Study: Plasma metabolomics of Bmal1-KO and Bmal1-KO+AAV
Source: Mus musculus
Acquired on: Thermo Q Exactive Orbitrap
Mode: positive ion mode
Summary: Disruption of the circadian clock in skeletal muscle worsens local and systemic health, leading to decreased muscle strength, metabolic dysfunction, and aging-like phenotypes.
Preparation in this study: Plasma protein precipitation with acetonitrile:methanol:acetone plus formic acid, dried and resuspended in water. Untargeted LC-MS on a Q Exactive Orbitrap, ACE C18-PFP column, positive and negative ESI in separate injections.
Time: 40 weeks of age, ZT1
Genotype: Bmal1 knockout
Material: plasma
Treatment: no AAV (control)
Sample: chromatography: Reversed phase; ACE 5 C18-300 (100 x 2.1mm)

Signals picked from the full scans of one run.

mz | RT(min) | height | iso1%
331.283 | 16.20 | 2.0e5 | -
90.507 | 16.20 | 1.3e5 | -
89.507 | 16.22 | 1.9e5 | -
90.507 | 16.22 | 1.4e5 | -
331.262 | 16.24 | 2.2e5 | 11
89.507 | 16.25 | 1.7e5 | -
89.507 | 16.27 | 1.9e5 | -
553.404 | 16.28 | 5.0e5 | 19
578.416 | 16.29 | 1.9e5 | 33
445.333 | 16.29 | 9.1e4 | -
90.507 | 16.29 | 1.4e5 | -
462.360 | 16.30 | 1.5e5 | -
90.507 | 16.31 | 1.2e5 | -
104.107 | 16.31 | 1.9e5 | -
357.299 | 16.32 | 6.1e5 | 24
442.406 | 16.32 | 3.2e5 | -
339.288 | 16.32 | 2.0e5 | 27
84.064 | 16.32 | 2.0e5 | -
574.383 | 16.33 | 5.8e5 | 34
339.161 | 16.33 | 1.4e5 | -
263.236 | 16.34 | 6.8e5 | 20
370.354 | 16.34 | 1.9e5 | -
211.169 | 16.34 | 9.7e4 | -
245.226 | 16.34 | 9.4e4 | 16
337.166 | 16.35 | 3.7e5 | -
335.165 | 16.35 | 2.1e5 | 22
183.137 | 16.35 | 8.7e4 | -
806.564 | 16.35 | 8.8e5 | 50
804.549 | 16.35 | 6.5e5 | 50
796.522 | 16.35 | 2.1e5 | 44
436.230 | 16.35 | 1.9e5 | 19
376.192 | 16.35 | 1.8e5 | -
834.594 | 16.35 | 9.6e4 | -
369.350 | 16.35 | 6.0e5 | -
802.532 | 16.35 | 1.2e5 | 55
725.555 | 16.36 | 8.7e4 | -
443.409 | 16.36 | 1.1e5 | -
282.278 | 16.38 | 8.6e4 | 25
90.507 | 16.39 | 1.4e5 | -
89.507 | 16.40 | 1.8e5 | -
90.507 | 16.42 | 1.5e5 | -
89.507 | 16.43 | 1.6e5 | -
269.225 | 16.46 | 7.6e5 | 22
308.294 | 16.46 | 1.2e5 | -
90.507 | 16.54 | 1.5e5 | -
89.507 | 16.57 | 1.4e5 | -
90.507 | 16.58 | 1.4e5 | -
331.262 | 16.58 | 1.8e5 | 22
90.507 | 16.62 | 1.5e5 | -
407.747 | 16.62 | 9.1e4 | -
90.507 | 16.64 | 1.2e5 | -
307.262 | 16.67 | 9.7e4 | 24
830.567 | 16.69 | 4.1e5 | 52
90.507 | 16.69 | 1.4e5 | -
391.283 | 16.70 | 5.6e5 | 28
90.507 | 16.70 | 1.4e5 | -
832.576 | 16.73 | 8.8e4 | -
628.193 | 16.77 | 3.1e5 | 54
781.051 | 16.77 | 1.2e5 | -
120.025 | 16.79 | 9.4e4 | -
334.310 | 16.81 | 1.4e5 | 25
90.507 | 16.81 | 1.9e5 | -
408.307 | 16.82 | 8.7e5 | 26
211.168 | 16.82 | 1.8e5 | -
191.142 | 16.82 | 1.4e5 | 12
244.190 | 16.82 | 5.7e5 | 13
208.169 | 16.82 | 3.7e5 | -
209.176 | 16.82 | 8.7e4 | -
198.185 | 16.83 | 2.4e5 | 16
193.158 | 16.83 | 1.2e5 | -
173.132 | 16.83 | 1.1e5 | -
209.153 | 16.83 | 3.1e5 | 17
195.122 | 16.83 | 1.0e5 | -
247.166 | 16.83 | 3.5e5 | -
230.139 | 16.84 | 1.9e5 | -
321.314 | 16.84 | 1.3e5 | 27
367.332 | 16.84 | 1.0e5 | 30
317.304 | 16.84 | 1.0e5 | 30
675.674 | 16.85 | 7.2e5 | 52
113.017 | 16.85 | 1.5e5 | -
677.680 | 16.86 | 1.0e5 | -
90.507 | 16.86 | 2.0e5 | -
165.113 | 16.87 | 1.4e5 | -
140.068 | 16.89 | 6.8e5 | -
678.469 | 16.90 | 1.6e5 | -
112.520 | 16.90 | 8.6e4 | -
171.149 | 16.91 | 1.3e5 | -
101.071 | 16.91 | 6.6e5 | 5
105.042 | 16.91 | 2.6e5 | -
184.985 | 16.91 | 3.2e5 | 6
131.533 | 16.92 | 6.5e5 | -
109.522 | 16.92 | 3.9e5 | -
122.547 | 16.92 | 9.9e4 | -
226.011 | 16.93 | 8.6e4 | -
90.507 | 16.93 | 1.4e5 | -
812.614 | 16.95 | 2.2e5 | 54
104.107 | 16.95 | 1.1e5 | -
312.325 | 16.96 | 2.3e5 | 21
848.536 | 16.96 | 1.6e5 | -
767.576 | 16.96 | 1.1e5 | -
